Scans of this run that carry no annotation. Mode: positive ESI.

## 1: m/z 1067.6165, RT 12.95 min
1062.9001; 1,
1067.6174; 100

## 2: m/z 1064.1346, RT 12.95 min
1062.7896; 1,
1063.2014; 2,
1063.4845; 1,
1063.6079; 7,
1063.8617; 1,
1064.1349; 100,
1064.4061; 1,
1064.5345; 2

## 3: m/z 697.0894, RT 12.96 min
87.0414; 1,
89.0613; 1,
117.0918; 2,
133.0871; 1,
134.0905; 1,
177.1121; 2,
188.1072; 1,
199.1303; 1,
243.1539; 1,
287.1818; 1,
298.1787; 1,
309.1896; 1,
323.8671; 1,
331.2122; 1,
386.2232; 1,
387.2185; 1,
419.7503; 1,
421.2657; 1,
426.9282; 1,
441.7643; 2,
442.3104; 1,
547.3511; 1,
580.4808; 1,
592.8843; 2,
661.7264; 1,
661.9081; 1,
683.0460; 1,
691.0836; 1,
691.4636; 2,
694.4881; 2,
697.0897; 100

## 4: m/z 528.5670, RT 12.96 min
89.0596; 1,
117.0937; 1,
133.0856; 3,
155.0964; 1,
177.1114; 4,
188.1044; 1,
199.1233; 4,
210.1149; 1,
221.1376; 2,
232.1248; 2,
243.1512; 2,
245.1334; 1,
254.1385; 1,
265.1632; 1,
287.1760; 3,
321.1916; 1,
331.2155; 2,
331.8425; 1,
347.7047; 2,
375.2229; 2,
377.1902; 2,
404.9072; 2,
416.2596; 1,
433.9271; 1,
449.2621; 1,
516.2789; 1,
523.2900; 2,
523.3281; 1,
524.3090; 1,
528.5673; 100

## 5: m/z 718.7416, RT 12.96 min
250.7966; 1,
380.7324; 1,
633.3988; 1,
639.4815; 1,
655.5126; 1,
656.3479; 1,
697.3940; 1,
704.3950; 1,
710.8890; 2,
711.7205; 1,
712.0723; 1,
712.7352; 1,
718.7437; 100

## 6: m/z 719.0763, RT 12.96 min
67.0151; 1,
177.1117; 1,
353.2121; 1,
472.2727; 1,
526.7043; 1,
527.2803; 1,
665.9613; 1,
711.7343; 1,
712.0192; 1,
712.3956; 1,
714.2487; 1,
716.5225; 1,
717.4944; 1,
717.5644; 1,
719.0765; 100

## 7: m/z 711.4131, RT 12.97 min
73.0635; 1,
87.0414; 1,
89.0599; 2,
133.0857; 2,
221.1370; 1,
243.1475; 2,
250.7974; 1,
254.1446; 1,
337.2192; 1,
353.2106; 1,
437.2321; 1,
463.2665; 1,
529.6380; 1,
538.2529; 1,
550.3294; 2,
562.8201; 1,
595.3525; 1,
634.3556; 1,
667.0388; 2,
690.7457; 1,
695.3767; 1,
698.8978; 2,
703.5396; 1,
703.7622; 2,
707.0105; 1,
709.1152; 2,
709.5871; 2,
711.4169; 100

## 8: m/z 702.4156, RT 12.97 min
89.0602; 3,
168.1060; 1,
210.1116; 1,
256.1624; 2,
279.8192; 1,
537.8383; 1,
559.8357; 1,
604.3907; 1,
682.0687; 2,
682.2478; 2,
682.3986; 1,
682.4269; 1,
682.7081; 1,
682.7545; 1,
684.2354; 1,
691.3723; 1,
696.2209; 2,
696.4067; 1,
696.7520; 2,
696.8392; 1,
697.9532; 3,
700.3693; 3,
700.5198; 1,
702.4139; 100

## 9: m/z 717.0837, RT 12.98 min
89.0592; 1,
177.1120; 1,
469.7760; 1,
500.9789; 1,
594.0324; 2,
616.3187; 1,
657.7559; 2,
667.4699; 2,
670.6140; 2,
691.0412; 1,
696.7364; 5,
697.0666; 1,
710.4022; 1,
711.4048; 1,
713.3514; 2,
713.6155; 2,
714.2701; 2,
717.0869; 100

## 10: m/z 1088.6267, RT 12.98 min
1062.0323; 1,
1084.8157; 1,
1086.8004; 1,
1088.6285; 100

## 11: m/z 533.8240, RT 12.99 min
89.0576; 2,
168.1116; 1,
175.1010; 1,
177.1120; 3,
199.1297; 2,
210.1158; 1,
221.1407; 2,
243.1534; 4,
265.1654; 3,
287.1579; 1,
287.1790; 3,
295.1998; 1,
309.1923; 4,
323.8692; 3,
331.2045; 2,
331.7014; 1,
353.2185; 2,
367.8921; 1,
375.2347; 1,
376.2356; 1,
397.2476; 1,
397.7439; 1,
412.2631; 2,
427.2626; 1,
441.5283; 1,
463.7883; 1,
470.9586; 1,
485.7979; 1,
528.8093; 1,
529.0554; 1,
533.8275; 100

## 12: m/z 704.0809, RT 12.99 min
89.0596; 1,
123.1177; 1,
175.0985; 2,
177.1110; 2,
243.1584; 1,
283.1714; 1,
309.1961; 1,
397.2402; 1,
441.2692; 1,
495.2786; 1,
539.3062; 1,
639.7137; 1,
663.1666; 1,
680.8586; 1,
683.0485; 1,
688.9957; 1,
698.0714; 2,
701.4643; 2,
701.5590; 1,
704.0767; 100

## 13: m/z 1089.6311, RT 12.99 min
936.4338; 1,
964.9006; 1,
1087.3724; 2,
1089.6310; 100

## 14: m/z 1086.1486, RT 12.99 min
89.0624; 1,
265.1661; 1,
892.5433; 1,
901.4818; 1,
1000.5081; 2,
1032.9889; 2,
1041.5529; 2,
1041.6406; 1,
1063.0575; 1,
1082.2417; 2,
1084.3164; 2,
1086.1488; 100

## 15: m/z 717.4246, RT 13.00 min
83.8862; 1,
117.0906; 1,
133.0861; 2,
134.0910; 1,
177.0751; 2,
188.1027; 1,
232.1270; 1,
265.1660; 1,
270.8469; 2,
295.6862; 1,
520.8214; 1,
642.5474; 1,
643.4255; 2,
660.2969; 1,
666.2928; 1,
687.7490; 1,
696.7637; 3,
697.0644; 4,
697.7637; 1,
702.3369; 1,
707.9113; 2,
708.0007; 3,
708.1249; 1,
711.4390; 1,
711.7708; 1,
712.0795; 1,
712.4234; 1,
714.2845; 2,
714.3953; 1,
714.7339; 2,
715.1230; 2,
715.1935; 1,
717.4257; 100

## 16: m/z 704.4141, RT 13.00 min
80.0529; 1,
89.0595; 1,
133.0891; 1,
133.8892; 1,
177.1096; 1,
210.1180; 1,
222.1450; 1,
223.1479; 1,
232.1317; 1,
243.1520; 1,
265.1643; 1,
276.1575; 1,
289.1615; 1,
301.8440; 1,
353.2147; 1,
487.2694; 1,
488.5582; 1,
565.9993; 1,
570.3102; 1,
576.6007; 1,
593.3201; 1,
618.2855; 1,
639.0182; 2,
639.2074; 2,
639.6624; 1,
691.9585; 2,
700.9088; 2,
704.4141; 100

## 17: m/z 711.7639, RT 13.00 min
73.0652; 1,
89.0625; 1,
133.0860; 2,
133.0992; 2,
146.0910; 1,
177.1164; 2,
211.1162; 2,
221.1346; 2,
243.1119; 1,
243.1538; 1,
261.1338; 1,
265.1622; 2,
309.1927; 1,
353.2167; 1,
398.2462; 1,
441.2688; 1,
455.9467; 1,
476.6609; 1,
503.6147; 1,
514.6189; 1,
529.3299; 1,
617.3676; 1,
627.3892; 1,
632.0506; 1,
661.7333; 1,
666.4710; 1,
683.1743; 2,
684.0504; 1,
701.3589; 1,
708.6749; 2,
709.3202; 1,
709.5343; 2,
711.7624; 100

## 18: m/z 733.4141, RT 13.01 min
192.0971; 1,
331.1938; 1,
584.4478; 1,
635.8474; 1,
684.3236; 1,
717.7116; 1,
719.0682; 1,
727.0815; 1,
733.4187; 100

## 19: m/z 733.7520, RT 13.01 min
89.0596; 1,
547.8308; 1,
593.1328; 1,
623.7498; 1,
647.1193; 1,
718.7356; 1,
719.3969; 1,
726.3980; 1,
727.3933; 1,
729.5234; 1,
731.6280; 1,
733.7517; 100

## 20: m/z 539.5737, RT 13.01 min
73.0662; 2,
89.0582; 2,
124.0817; 3,
133.0861; 3,
155.1039; 1,
166.1113; 1,
177.1100; 2,
188.1010; 1,
199.1229; 1,
210.1115; 2,
232.1261; 2,
237.1391; 1,
243.1562; 3,
263.1460; 1,
265.1654; 2,
276.1559; 1,
309.1899; 1,
315.0861; 1,
331.1934; 2,
394.2093; 1,
434.2110; 2,
434.2618; 2,
477.9447; 2,
479.9764; 1,
492.9485; 2,
501.3048; 2,
514.0819; 1,
518.8042; 1,
528.1107; 1,
534.3309; 1,
534.5887; 2,
535.0865; 1,
539.5732; 100

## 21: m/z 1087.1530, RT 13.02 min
67.0156; 1,
89.0602; 1,
133.0860; 1,
759.4354; 1,
932.3099; 1,
1075.1401; 1,
1080.1287; 2,
1080.2734; 2,
1084.7261; 1,
1084.9187; 2,
1085.4072; 1,
1087.1526; 100

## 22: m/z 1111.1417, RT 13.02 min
1088.6082; 1,
1109.0391; 1,
1109.3174; 1,
1109.4968; 2,
1111.1426; 100

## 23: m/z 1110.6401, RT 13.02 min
1000.5025; 1,
1107.4485; 1,
1108.6653; 1,
1110.6422; 100

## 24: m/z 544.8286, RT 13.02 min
73.0647; 3,
89.0590; 1,
133.0879; 3,
177.1144; 2,
199.1304; 2,
221.1369; 2,
243.1530; 4,
265.1692; 5,
287.1716; 2,
309.1894; 1,
323.8688; 2,
333.9165; 1,
364.2090; 1,
375.2256; 1,
377.2249; 1,
397.2480; 2,
397.9141; 2,
411.2344; 1,
441.2649; 1,
455.9442; 1,
456.9547; 1,
496.8062; 1,
511.8079; 1,
534.7341; 1,
539.8245; 1,
540.0496; 1,
540.8350; 1,
544.8322; 100

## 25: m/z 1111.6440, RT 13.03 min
102.1014; 1,
949.8373; 1,
1013.3701; 1,
1058.5822; 1,
1069.9026; 1,
1091.5518; 2,
1111.6448; 100

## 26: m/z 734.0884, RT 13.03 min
89.0617; 2,
133.0850; 1,
166.0928; 2,
243.1482; 2,
265.1646; 1,
397.2390; 1,
448.2713; 1,
532.4307; 1,
649.9720; 2,
664.1443; 1,
666.3825; 1,
703.5935; 2,
732.5538; 1,
734.0893; 100

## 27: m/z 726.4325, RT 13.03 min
89.0596; 3,
102.0671; 2,
117.0930; 1,
133.0849; 2,
177.1103; 2,
188.1064; 2,
205.1412; 1,
232.1344; 2,
243.1499; 2,
276.1574; 1,
284.1707; 1,
287.1847; 1,
463.2816; 1,
481.2563; 1,
507.8088; 1,
508.3156; 1,
561.4626; 2,
573.8393; 1,
586.3994; 1,
617.3811; 1,
640.4225; 2,
646.7134; 1,
661.7168; 1,
687.4032; 2,
691.0950; 1,
692.4217; 1,
697.7252; 2,
706.9107; 2,
711.4171; 1,
717.7819; 2,
726.4334; 100

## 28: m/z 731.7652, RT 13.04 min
87.0444; 3,
155.0999; 2,
177.1128; 1,
199.1250; 1,
221.1375; 1,
232.1289; 2,
285.2149; 1,
289.1683; 2,
301.8386; 1,
309.1963; 1,
320.1789; 2,
398.7625; 1,
464.2614; 1,
467.8221; 1,
573.5364; 1,
625.6859; 1,
631.0081; 1,
678.6082; 1,
686.3963; 2,
709.7856; 2,
711.4355; 3,
711.7676; 5,
712.0955; 2,
712.3455; 2,
726.3914; 2,
727.7621; 1,
728.2466; 2,
728.9592; 1,
731.7625; 100

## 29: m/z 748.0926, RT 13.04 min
67.0150; 1,
144.0797; 1,
371.8806; 1,
427.4408; 1,
613.3541; 1,
675.2241; 1,
707.7935; 1,
711.2494; 1,
711.9641; 1,
713.8391; 1,
732.0731; 1,
737.4479; 1,
740.7572; 1,
742.3373; 1,
743.8243; 1,
745.5500; 1,
748.0926; 100

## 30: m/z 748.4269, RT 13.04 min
670.1208; 1,
721.1743; 1,
724.9725; 2,
730.5167; 2,
733.4095; 1,
739.5218; 1,
741.0730; 1,
746.6570; 2,
748.4290; 100

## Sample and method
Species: Mus musculus
Mass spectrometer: 6545 Q-TOF LC/MS
Study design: Bronchoalveolar lavage fluid from mice with or without induced acute respiratory distress syndrome (ARDS) was profiled by untargeted metabolomics. ARDS mice were treated with engineered extracellular vesicles carrying IL10 or IL4, compared with LPS-only and sham groups and healthy controls.
Run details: treatment: LPS ARDS plus IL4 engineered EVs; extract: chloroform-methanol-water (1:3:1); health: ARDS model; latitude and longitude as deposited: 40.00 N, 83.02 W; material: bronchoalveolar lavage fluid
Study: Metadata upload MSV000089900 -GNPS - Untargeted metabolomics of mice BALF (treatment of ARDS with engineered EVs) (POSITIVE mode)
